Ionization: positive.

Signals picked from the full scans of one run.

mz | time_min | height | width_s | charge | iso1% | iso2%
573.238 | 10.33 | 3.2e1 | 4 | - | - | -
839.428 | 10.33 | 2.5e1 | 4 | - | - | -
369.145 | 10.33 | 2.4e1 | 5 | - | - | -
772.290 | 10.33 | 2.2e1 | 4 | - | - | -
734.279 | 10.33 | 2.1e1 | 6 | - | - | -
243.213 | 10.34 | 7.1e1 | 7 | - | - | -
1381.207 | 10.34 | 5.3e1 | 5 | - | - | -
715.324 | 10.34 | 4.8e1 | 6 | - | - | -
516.325 | 10.34 | 4.0e1 | 4 | - | - | -
1335.711 | 10.34 | 3.8e1 | 3 | 1 | 61 | -
1383.188 | 10.34 | 3.2e1 | 4 | - | - | -
309.206 | 10.34 | 2.9e1 | 6 | - | - | -
479.300 | 10.34 | 2.6e1 | 4 | - | - | -
269.179 | 10.34 | 2.5e1 | 4 | - | - | -
1046.004 | 10.34 | 2.4e1 | 5 | - | - | -
1355.736 | 10.34 | 2.1e1 | 3 | - | - | -
716.313 | 10.34 | 2.1e1 | 3 | - | - | -
474.242 | 10.37 | 3.7e1 | 4 | - | - | -
368.644 | 10.38 | 2.2e1 | 2 | - | - | -
141.958 | 10.40 | 3.5e1 | 7 | - | - | -
113.962 | 10.43 | 3.5e1 | 8 | - | - | -
1033.525 | 10.44 | 3.7e1 | 5 | - | - | -
130.969 | 10.44 | 2.9e1 | 17 | - | - | -
699.361 | 10.44 | 2.9e1 | 4 | - | - | -
213.145 | 10.47 | 3.6e1 | 4 | - | - | -
186.956 | 10.47 | 2.8e1 | 6 | - | - | -
1048.526 | 10.47 | 2.6e1 | 4 | 1 | 81 | -
492.267 | 10.49 | 8.4e1 | 5 | - | - | -
141.957 | 10.49 | 2.9e1 | 4 | - | - | -
240.098 | 10.49 | 2.5e1 | 6 | - | - | -
184.988 | 10.49 | 2.1e1 | 6 | - | - | -
540.304 | 10.50 | 8.3e1 | 5 | 1 | 32 | -
286.618 | 10.50 | 2.6e1 | 4 | - | - | -
545.278 | 10.50 | 2.1e1 | 3 | - | - | -
128.951 | 10.51 | 4.1e1 | 18 | - | - | -
412.207 | 10.51 | 3.2e1 | 5 | - | - | -
617.235 | 10.51 | 2.5e1 | 7 | - | - | -
521.263 | 10.52 | 9.1e1 | 5 | - | - | -
113.965 | 10.55 | 4.2e1 | 10 | - | - | -
734.292 | 10.57 | 2.4e1 | 5 | - | - | -
